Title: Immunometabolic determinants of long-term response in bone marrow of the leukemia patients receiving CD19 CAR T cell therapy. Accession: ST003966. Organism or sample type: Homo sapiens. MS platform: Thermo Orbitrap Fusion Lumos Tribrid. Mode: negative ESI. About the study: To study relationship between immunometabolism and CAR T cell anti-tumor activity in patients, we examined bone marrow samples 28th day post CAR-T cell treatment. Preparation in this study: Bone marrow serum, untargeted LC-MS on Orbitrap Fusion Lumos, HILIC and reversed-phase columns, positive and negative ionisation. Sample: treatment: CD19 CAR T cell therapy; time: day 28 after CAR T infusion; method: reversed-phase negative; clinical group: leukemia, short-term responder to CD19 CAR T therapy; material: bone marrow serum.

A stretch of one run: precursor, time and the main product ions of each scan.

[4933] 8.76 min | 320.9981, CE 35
Peak m/z|Abundance
68.995|22
78.959|100
92.995|33
96.969|45
104.995|14
112.985|13
116.928|30
116.995|50
128.995|21
132.990|14
142.992|18
144.990|20
157.008|17
164.996|15
166.992|32
170.987|30
194.987|14
197.002|16
209.154|42
214.993|13
216.988|26
232.984|20

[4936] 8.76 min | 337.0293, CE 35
Peak m/z|Abundance
68.995|8
78.959|53
92.995|10
96.969|100
104.995|8
112.985|9
116.995|21
132.990|13
140.995|7
152.995|9
154.992|12
166.992|11
173.001|27
178.992|6
182.986|8
193.007|29
204.988|8
213.013|18
216.990|7
228.989|7
232.983|9
256.984|8

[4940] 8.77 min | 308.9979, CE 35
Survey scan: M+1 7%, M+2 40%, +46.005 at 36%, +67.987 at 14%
Peak m/z|Abundance
62.988|4
68.995|12
78.959|7
92.995|14
96.960|8
104.995|7
108.990|5
112.985|7
116.995|11
120.990|6
132.990|8
140.995|5
152.996|7
154.992|21
185.002|5
200.996|7
202.991|4
204.989|100
221.003|7
224.995|28
228.992|5
240.989|4

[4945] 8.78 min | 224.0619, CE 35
Peak m/z|Abundance
79.957|5
96.960|100
224.061|2

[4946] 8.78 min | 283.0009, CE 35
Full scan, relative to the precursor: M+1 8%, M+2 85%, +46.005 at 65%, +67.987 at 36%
Peak m/z|Abundance
57.034|30
68.995|75
92.995|35
99.005|24
104.995|20
108.990|22
112.985|20
116.995|84
127.000|28
128.995|100
132.990|64
144.990|27
154.992|28
156.990|45
166.992|71
178.992|49
179.011|19
194.987|64
202.992|18
214.992|21
222.982|33
242.988|30

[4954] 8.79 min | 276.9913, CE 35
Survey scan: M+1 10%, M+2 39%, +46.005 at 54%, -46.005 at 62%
Peak m/z|Abundance
68.995|29
70.994|9
79.957|7
92.995|46
112.985|11
116.996|10
128.996|11
132.990|9
140.995|24
142.992|9
161.001|16
162.998|17
168.990|10
173.002|8
188.996|15
192.988|100
209.002|13
212.995|10
216.990|9
228.989|8
236.996|10
276.990|7

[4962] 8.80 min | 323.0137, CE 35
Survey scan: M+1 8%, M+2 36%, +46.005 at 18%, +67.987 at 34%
Peak m/z|Abundance
68.995|21
78.959|14
92.995|28
108.990|13
112.985|19
116.995|18
128.995|19
132.990|10
146.960|10
154.992|12
156.990|10
166.992|19
178.992|100
192.989|10
194.987|13
198.998|82
214.992|15
216.988|19
219.004|33
222.981|13
242.987|11
282.980|11

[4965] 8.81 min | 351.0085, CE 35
Peak m/z|Abundance
68.995|20
92.995|22
108.990|20
112.985|20
116.995|29
128.995|27
132.990|22
140.995|54
154.992|23
166.992|21
167.011|27
178.992|100
187.017|29
194.987|23
197.002|22
198.998|42
206.987|88
214.993|20
216.989|37
226.993|80
244.983|23
246.999|42

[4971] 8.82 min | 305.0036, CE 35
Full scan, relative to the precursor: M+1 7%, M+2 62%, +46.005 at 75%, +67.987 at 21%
Peak m/z|Abundance
68.995|17
92.995|29
104.995|9
108.990|21
116.995|32
128.995|23
130.992|9
132.990|10
140.995|29
146.961|14
154.992|70
161.001|38
166.992|19
178.992|100
181.008|34
192.989|13
201.014|18
216.988|77
220.984|11
221.002|9
244.983|54
264.990|26

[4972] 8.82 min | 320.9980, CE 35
Peak m/z|Abundance
78.959|100
92.995|6
96.969|48
103.000|4
104.995|3
116.928|5
116.995|12
120.990|2
128.995|5
132.990|3
137.001|3
144.990|3
154.992|2
164.996|3
166.992|4
170.987|2
176.996|3
194.987|3
197.002|2
204.989|3
216.989|5
232.984|3

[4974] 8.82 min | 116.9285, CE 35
Peak m/z|Abundance
73.029|2
99.925|100
116.928|59

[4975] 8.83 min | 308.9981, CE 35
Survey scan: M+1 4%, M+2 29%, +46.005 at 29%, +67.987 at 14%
Peak m/z|Abundance
68.995|15
78.959|4
92.995|15
99.008|6
104.995|5
108.990|5
112.985|10
116.995|12
132.990|8
135.006|5
152.996|6
154.992|18
173.001|5
180.990|4
182.987|6
200.996|7
204.988|100
224.995|23
228.991|5
240.989|8
245.001|4
268.984|4

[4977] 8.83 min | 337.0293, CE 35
Peak m/z|Abundance
68.995|23
78.959|48
92.995|16
96.969|100
108.990|22
112.985|16
116.995|42
132.990|30
140.995|13
152.995|19
154.992|23
160.985|16
166.992|22
170.987|13
173.001|41
188.997|12
193.007|44
204.989|18
213.014|28
228.989|18
232.983|21
256.983|14

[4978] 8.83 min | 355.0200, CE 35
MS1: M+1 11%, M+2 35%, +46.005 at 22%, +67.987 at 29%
Peak m/z|Abundance
68.995|12
92.995|14
108.990|14
112.985|15
116.995|15
128.996|12
140.995|26
154.992|12
178.992|13
188.996|9
190.992|98
204.989|14
206.986|15
210.998|100
226.993|10
228.989|9
231.004|54
234.982|10
246.999|9
251.011|21
266.986|13
274.993|10

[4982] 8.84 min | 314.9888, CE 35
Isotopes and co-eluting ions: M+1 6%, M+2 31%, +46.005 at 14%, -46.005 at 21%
Peak m/z|Abundance
68.995|89
112.985|100
130.992|3
140.995|3
178.992|3

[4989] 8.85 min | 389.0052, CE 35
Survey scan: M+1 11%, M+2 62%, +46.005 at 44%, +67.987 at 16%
Peak m/z|Abundance
68.995|69
92.995|57
94.994|82
112.985|100
116.928|29
116.995|33
120.990|23
128.996|31
138.890|26
144.991|28
146.987|21
152.996|44
154.992|23
164.996|22
166.992|23
170.987|25
178.992|31
194.987|26
204.989|31
216.989|44
244.983|47
264.990|24

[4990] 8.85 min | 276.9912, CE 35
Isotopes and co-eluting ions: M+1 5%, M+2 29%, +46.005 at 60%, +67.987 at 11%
Peak m/z|Abundance
68.995|56
86.989|9
92.995|76
97.120|9
108.990|10
112.985|22
116.995|23
120.990|12
128.996|11
140.995|33
142.992|10
161.001|16
162.998|20
168.990|9
186.061|8
188.997|11
190.992|11
192.988|100
216.990|13
236.997|14
256.985|8
276.991|9

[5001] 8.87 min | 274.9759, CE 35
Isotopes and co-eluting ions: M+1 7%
Peak m/z|Abundance
68.995|12
92.995|100
108.990|3
130.992|30
140.995|3
142.992|2
158.987|27
174.982|3
274.975|4

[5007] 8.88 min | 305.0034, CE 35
Peak m/z|Abundance
68.995|24
92.995|27
104.995|15
108.990|19
116.995|22
128.995|28
140.995|25
146.960|12
154.992|71
161.001|26
166.991|15
176.996|11
178.992|100
181.008|23
192.989|10
194.986|16
201.014|12
216.988|80
220.983|12
224.996|11
244.983|57
264.990|30

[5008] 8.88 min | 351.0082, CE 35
Peak m/z|Abundance
68.995|10
78.959|100
92.995|12
94.994|8
108.990|9
112.985|9
116.995|8
128.995|7
140.995|19
146.987|8
154.992|10
156.990|8
178.992|45
187.017|14
198.998|14
202.992|8
206.986|29
207.023|7
216.989|18
226.993|27
244.983|10
246.999|20

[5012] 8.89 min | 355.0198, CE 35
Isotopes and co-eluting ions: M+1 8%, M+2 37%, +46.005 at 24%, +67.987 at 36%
Peak m/z|Abundance
68.995|19
92.995|22
108.990|11
112.985|24
116.995|17
128.996|14
132.990|13
140.995|22
154.992|15
170.987|14
178.992|21
190.992|87
204.989|17
206.987|15
210.998|100
226.993|14
228.989|15
231.005|54
251.011|16
254.988|15
266.986|12
294.981|10

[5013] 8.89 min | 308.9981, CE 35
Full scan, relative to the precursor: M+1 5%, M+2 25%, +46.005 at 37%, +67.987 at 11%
Peak m/z|Abundance
68.995|11
73.029|4
92.995|28
96.960|4
113.002|4
116.995|14
117.019|9
128.996|5
130.992|5
132.990|4
142.992|5
144.991|4
154.992|19
173.002|4
182.987|6
200.997|5
204.989|100
220.985|4
221.003|4
224.995|22
248.998|4
268.984|7

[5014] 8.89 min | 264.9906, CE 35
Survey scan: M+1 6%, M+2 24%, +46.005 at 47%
Peak m/z|Abundance
68.995|100
86.988|13
96.960|38
99.925|19
106.926|15
108.990|13
112.985|56
116.928|13
116.995|60
118.993|16
128.995|68
130.992|21
154.992|15
156.990|13
161.001|13
176.996|23
178.992|90
204.989|14
216.988|55
219.844|14
244.983|44
264.990|19

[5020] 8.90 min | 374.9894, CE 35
Peak m/z|Abundance
68.995|69
70.993|31
92.995|52
94.994|30
108.990|24
112.985|100
128.996|28
130.992|16
142.992|20
144.991|58
146.987|23
154.992|36
158.987|14
170.987|21
178.992|20
190.992|21
192.989|27
204.989|15
210.999|15
220.983|16
228.989|16
266.986|14

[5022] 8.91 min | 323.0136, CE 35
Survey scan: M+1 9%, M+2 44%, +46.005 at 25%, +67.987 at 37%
Peak m/z|Abundance
68.995|13
92.995|36
108.990|8
112.985|11
116.995|27
128.995|14
140.995|8
142.992|8
146.961|10
154.992|9
166.992|26
178.992|100
186.999|9
192.989|9
194.987|12
198.998|65
214.993|12
216.988|46
219.004|30
242.987|10
254.986|11
282.980|20

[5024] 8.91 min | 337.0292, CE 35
Peak m/z|Abundance
68.995|43
78.959|59
92.995|35
96.969|100
112.985|39
116.995|67
140.995|20
152.995|27
154.992|34
166.992|48
173.001|71
178.992|19
182.987|25
190.992|32
193.007|63
204.988|34
213.013|43
228.989|44
232.983|33
248.995|23
256.984|37
276.989|17

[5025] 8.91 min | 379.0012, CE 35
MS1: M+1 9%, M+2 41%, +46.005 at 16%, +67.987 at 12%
Peak m/z|Abundance
68.995|71
92.995|8
94.994|12
96.960|18
112.985|100
116.995|9
130.992|24
142.992|11
144.991|20
146.961|7
162.998|12
170.987|7
174.955|13
182.987|13
194.987|6
195.005|6
202.992|11
204.989|10
215.012|7
226.994|6
230.987|7
250.993|8

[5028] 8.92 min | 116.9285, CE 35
Peak m/z|Abundance
73.029|2
99.925|100
116.928|59

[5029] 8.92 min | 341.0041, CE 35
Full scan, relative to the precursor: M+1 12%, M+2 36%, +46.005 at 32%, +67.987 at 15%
Peak m/z|Abundance
68.995|30
92.995|25
94.994|9
102.933|10
112.985|33
116.995|24
128.996|9
130.992|15
132.990|8
166.992|24
170.987|10
182.987|8
186.998|10
194.987|11
204.989|8
212.996|11
216.988|100
232.983|11
236.995|40
252.988|9
257.001|9
280.984|12

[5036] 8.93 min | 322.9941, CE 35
Peak m/z|Abundance
68.995|14
92.995|27
108.990|9
112.985|9
116.995|24
128.995|17
146.960|9
154.992|9
156.990|8
166.992|21
178.992|100
192.989|11
194.987|11
198.998|80
214.992|11
216.988|32
219.004|48
222.982|9
234.998|9
239.011|11
262.993|12
282.980|15
